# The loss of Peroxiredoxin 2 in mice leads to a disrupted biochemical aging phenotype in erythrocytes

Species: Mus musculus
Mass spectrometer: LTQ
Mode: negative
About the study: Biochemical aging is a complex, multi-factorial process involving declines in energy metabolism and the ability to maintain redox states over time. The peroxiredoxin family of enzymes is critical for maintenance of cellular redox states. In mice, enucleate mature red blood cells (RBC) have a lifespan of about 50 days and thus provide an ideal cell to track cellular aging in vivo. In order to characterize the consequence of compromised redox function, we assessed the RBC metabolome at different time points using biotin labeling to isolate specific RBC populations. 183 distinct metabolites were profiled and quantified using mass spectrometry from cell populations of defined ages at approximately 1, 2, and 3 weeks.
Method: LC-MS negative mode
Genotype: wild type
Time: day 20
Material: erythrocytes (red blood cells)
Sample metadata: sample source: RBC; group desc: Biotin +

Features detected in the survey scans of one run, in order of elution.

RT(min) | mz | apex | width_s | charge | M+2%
5.29 | 246.3 | 7.6e3 | 2 | - | -
5.29 | 557.9 | 6.4e3 | 4 | - | -
5.29 | 541.2 | 6.3e3 | 4 | - | -
5.29 | 704.5 | 5.7e3 | 2 | - | -
5.29 | 349.3 | 4.5e3 | 7 | - | -
5.29 | 623.0 | 3.7e3 | 4 | - | -
5.29 | 379.4 | 1.4e4 | 2 | - | -
5.29 | 482.1 | 1.3e4 | 3 | - | -
5.29 | 424.3 | 1.3e4 | 8 | - | -
5.29 | 531.4 | 1.3e4 | 3 | - | -
5.29 | 195.0 | 1.1e4 | 2 | - | -
5.29 | 440.2 | 1.1e4 | 2 | - | -
5.29 | 170.3 | 1.0e4 | 8 | - | -
5.29 | 726.1 | 7.3e3 | 2 | - | -
5.29 | 887.8 | 7.2e3 | 2 | - | -
5.29 | 308.3 | 6.8e3 | 5 | - | -
5.29 | 450.1 | 6.4e3 | 4 | - | -
5.29 | 675.0 | 5.9e3 | 3 | - | -
5.29 | 203.1 | 4.5e3 | 8 | - | -
5.29 | 522.5 | 4.3e3 | 5 | - | -
5.29 | 535.4 | 4.1e3 | 3 | - | -
5.29 | 567.4 | 2.9e3 | 5 | - | -
5.29 | 637.4 | 2.8e3 | 5 | - | -
5.29 | 684.3 | 2.7e3 | 3 | - | -
5.30 | 385.8 | 1.4e4 | 2 | - | -
5.30 | 378.3 | 1.1e4 | 4 | - | -
5.30 | 847.4 | 8.2e3 | 4 | - | -
5.30 | 497.7 | 7.4e3 | 2 | - | -
5.30 | 872.7 | 7.2e3 | 4 | - | -
5.30 | 640.5 | 5.8e3 | 4 | - | -
5.30 | 336.5 | 5.5e3 | 3 | - | -
5.30 | 578.1 | 4.6e3 | 3 | - | -
5.30 | 594.0 | 4.5e3 | 3 | - | -
5.30 | 472.4 | 4.5e3 | 7 | - | -
5.30 | 698.4 | 3.8e3 | 2 | - | -
5.30 | 972.6 | 2.4e3 | 2 | - | -
5.30 | 459.2 | 1.3e4 | 5 | - | -
5.30 | 415.3 | 1.2e4 | 2 | - | -
5.30 | 452.4 | 6.6e3 | 6 | - | -
5.30 | 178.2 | 5.9e3 | 12 | - | -
5.30 | 486.9 | 4.2e3 | 5 | - | -
5.30 | 694.4 | 4.1e3 | 2 | - | -
5.30 | 608.1 | 3.3e3 | 2 | - | -
5.30 | 156.2 | 3.2e3 | 14 | - | -
5.31 | 430.0 | 9.7e3 | 4 | - | -
5.31 | 501.3 | 9.5e3 | 4 | - | -
5.31 | 560.5 | 7.3e3 | 3 | - | -
5.31 | 545.3 | 7.3e3 | 4 | - | -
5.31 | 527.3 | 5.9e3 | 3 | - | -
5.31 | 795.4 | 5.5e3 | 5 | - | -
5.31 | 632.6 | 4.0e3 | 3 | - | -
5.31 | 564.6 | 3.4e3 | 6 | - | -
5.32 | 456.2 | 1.3e4 | 2 | - | -
5.32 | 144.3 | 1.1e4 | 5 | - | -
5.32 | 202.3 | 8.9e3 | 2 | - | -
5.32 | 154.2 | 6.3e3 | 5 | - | -
5.32 | 294.3 | 5.8e3 | 7 | - | -
5.32 | 696.5 | 4.4e3 | 2 | - | -
5.32 | 884.3 | 3.2e3 | 4 | - | -
5.32 | 887.2 | 2.9e3 | 2 | - | -
5.32 | 413.2 | 1.0e4 | 6 | - | -
5.32 | 478.8 | 9.3e3 | 3 | - | -
5.32 | 497.2 | 8.4e3 | 4 | - | -
5.32 | 287.5 | 7.6e3 | 2 | - | -
5.33 | 470.5 | 1.2e4 | 3 | - | -
5.33 | 147.1 | 1.1e4 | 2 | - | -
5.33 | 266.3 | 8.8e3 | 5 | - | -
5.33 | 273.4 | 6.6e3 | 2 | - | -
5.33 | 296.3 | 5.8e3 | 3 | - | -
5.33 | 490.5 | 5.8e3 | 2 | - | -
5.33 | 794.7 | 4.7e3 | 6 | - | -
5.33 | 554.2 | 4.0e3 | 2 | - | -
5.33 | 536.8 | 3.5e3 | 3 | - | -
5.34 | 371.7 | 1.3e4 | 2 | - | -
5.34 | 468.9 | 1.3e4 | 5 | - | -
5.34 | 420.5 | 1.1e4 | 7 | - | -
5.34 | 148.2 | 1.1e4 | 4 | - | -
5.34 | 820.3 | 1.0e4 | 6 | - | -
5.34 | 623.7 | 9.5e3 | 3 | - | -
5.34 | 476.7 | 9.3e3 | 5 | - | -
5.34 | 474.3 | 9.2e3 | 2 | - | -
5.34 | 492.2 | 8.9e3 | 4 | - | -
5.34 | 876.9 | 7.6e3 | 6 | - | -
5.34 | 435.4 | 7.6e3 | 8 | - | -
5.34 | 419.3 | 7.2e3 | 2 | - | -
5.34 | 515.3 | 7.1e3 | 6 | - | -
5.34 | 443.2 | 6.8e3 | 3 | - | -
5.34 | 128.2 | 6.0e3 | 9 | - | -
5.34 | 574.1 | 5.9e3 | 3 | - | -
5.34 | 661.0 | 5.6e3 | 4 | - | -
5.34 | 710.6 | 4.6e3 | 3 | - | -
5.34 | 614.5 | 4.4e3 | 2 | - | -
5.34 | 738.3 | 4.4e3 | 4 | - | -
5.34 | 619.1 | 3.9e3 | 5 | - | -
5.34 | 375.4 | 1.4e4 | 3 | - | -
5.34 | 162.2 | 1.4e4 | 7 | - | -
5.34 | 449.4 | 1.4e4 | 2 | - | -
5.34 | 480.6 | 1.3e4 | 3 | - | -
5.34 | 120.1 | 1.2e4 | 4 | - | -
5.34 | 491.2 | 1.1e4 | 2 | - | -
5.34 | 193.1 | 1.0e4 | 2 | - | -
5.34 | 765.5 | 9.6e3 | 4 | - | -
5.34 | 791.5 | 9.2e3 | 3 | - | -
5.34 | 464.4 | 8.8e3 | 5 | - | -
5.34 | 524.4 | 8.6e3 | 1 | - | -
5.34 | 602.1 | 7.4e3 | 2 | - | -
5.34 | 678.4 | 7.3e3 | 3 | - | -
5.34 | 585.3 | 6.8e3 | 2 | - | -
5.34 | 743.6 | 5.4e3 | 3 | - | -
5.34 | 530.2 | 4.9e3 | 1 | - | -
5.35 | 314.5 | 1.2e4 | 4 | - | -
5.35 | 469.2 | 1.1e4 | 3 | - | -
5.35 | 468.4 | 1.1e4 | 3 | - | -
5.35 | 588.4 | 1.0e4 | 2 | - | -
5.35 | 323.3 | 9.8e3 | 9 | - | -
5.35 | 504.6 | 9.6e3 | 4 | - | -
5.35 | 376.3 | 8.9e3 | 7 | - | -
5.35 | 518.4 | 8.3e3 | 7 | - | -
5.35 | 726.0 | 7.6e3 | 2 | - | -
5.35 | 538.3 | 7.4e3 | 3 | - | -
5.35 | 462.4 | 7.1e3 | 3 | - | -
5.35 | 557.3 | 7.0e3 | 2 | - | -
5.35 | 597.3 | 5.8e3 | 3 | - | -
5.35 | 868.4 | 5.5e3 | 9 | - | -
5.35 | 572.5 | 5.4e3 | 4 | - | -
5.35 | 570.6 | 4.1e3 | 4 | - | -
5.35 | 587.3 | 3.2e3 | 3 | - | -
5.36 | 519.6 | 1.4e4 | 3 | - | -
5.36 | 286.6 | 1.3e4 | 4 | - | -
5.36 | 498.4 | 1.2e4 | 2 | - | -
5.36 | 501.3 | 1.1e4 | 2 | - | -
5.36 | 337.1 | 1.0e4 | 2 | - | -
5.36 | 556.1 | 9.1e3 | 1 | - | -
5.36 | 846.4 | 6.9e3 | 5 | - | -
5.36 | 870.3 | 5.4e3 | 3 | - | -
5.36 | 546.0 | 3.8e3 | 3 | - | -
5.36 | 796.5 | 3.3e3 | 4 | - | -
5.36 | 653.4 | 1.4e4 | 2 | - | -
5.36 | 516.4 | 1.4e4 | 3 | - | -
5.36 | 219.3 | 1.2e4 | 4 | - | -
5.36 | 654.3 | 9.7e3 | 2 | - | -
5.36 | 442.1 | 7.8e3 | 4 | - | -
5.36 | 821.4 | 6.7e3 | 5 | - | -
5.36 | 584.5 | 4.8e3 | 6 | - | -
5.36 | 663.5 | 4.6e3 | 5 | - | -
5.36 | 571.4 | 4.3e3 | 3 | - | -
5.36 | 238.2 | 3.7e3 | 3 | - | -
5.36 | 861.9 | 3.6e3 | 3 | - | -
5.36 | 691.6 | 3.3e3 | 3 | - | -
5.37 | 248.3 | 1.4e4 | 2 | - | -
5.37 | 272.3 | 9.5e3 | 5 | - | -
5.37 | 362.3 | 6.4e3 | 4 | - | -
5.37 | 877.7 | 6.0e3 | 2 | - | -
5.37 | 649.6 | 5.9e3 | 8 | - | -
5.37 | 493.5 | 5.0e3 | 3 | - | -
5.37 | 618.3 | 4.0e3 | 3 | - | -
5.37 | 826.3 | 3.2e3 | 5 | - | -
5.37 | 540.7 | 3.0e3 | 2 | - | -
5.37 | 883.5 | 2.3e3 | 2 | - | -
5.37 | 622.7 | 1.2e4 | 5 | 1 | -
5.37 | 838.3 | 7.7e3 | 4 | - | -
5.37 | 436.4 | 6.2e3 | 6 | - | -
5.37 | 624.6 | 5.5e3 | 6 | - | -
5.37 | 562.7 | 5.1e3 | 4 | - | -
5.37 | 847.3 | 4.7e3 | 3 | - | -
5.37 | 450.3 | 3.8e3 | 3 | - | -
5.38 | 335.4 | 1.2e4 | 4 | - | -
5.38 | 458.4 | 9.5e3 | 1 | - | -
5.38 | 407.0 | 8.6e3 | 4 | - | -
5.38 | 875.5 | 5.8e3 | 3 | - | -
5.38 | 822.2 | 5.4e3 | 6 | - | -
5.38 | 547.3 | 5.3e3 | 6 | - | -
5.38 | 462.1 | 5.0e3 | 4 | - | -
5.38 | 628.4 | 4.5e3 | 2 | - | -
5.39 | 590.4 | 7.4e3 | 3 | - | -
5.39 | 370.2 | 6.7e3 | 6 | - | -
5.39 | 356.1 | 6.5e3 | 5 | - | -
5.39 | 665.5 | 6.3e3 | 7 | - | -
5.39 | 575.4 | 6.2e3 | 3 | - | -
5.39 | 775.5 | 5.4e3 | 3 | - | -
5.39 | 322.4 | 5.2e3 | 5 | - | -
5.39 | 664.5 | 4.3e3 | 3 | - | -
5.39 | 432.6 | 3.6e3 | 3 | - | -
5.39 | 392.5 | 1.2e4 | 5 | - | -
5.39 | 408.9 | 1.1e4 | 3 | - | -
5.39 | 658.9 | 1.1e4 | 1 | - | -
5.39 | 619.4 | 8.6e3 | 4 | - | -
5.39 | 527.4 | 8.4e3 | 3 | - | -
5.39 | 555.4 | 8.1e3 | 4 | - | -
5.39 | 438.5 | 6.9e3 | 3 | - | -
5.39 | 142.3 | 6.0e3 | 11 | - | -
5.39 | 196.2 | 5.6e3 | 4 | - | -
5.39 | 680.8 | 5.4e3 | 8 | - | -
5.39 | 639.2 | 5.2e3 | 7 | - | -
5.39 | 554.4 | 5.1e3 | 3 | - | -
5.39 | 585.3 | 4.9e3 | 3 | - | -
5.39 | 537.6 | 4.5e3 | 3 | - | -
5.39 | 674.5 | 4.1e3 | 2 | - | -
5.39 | 551.5 | 3.6e3 | 4 | - | -
5.39 | 156.2 | 2.9e3 | 3 | - | -
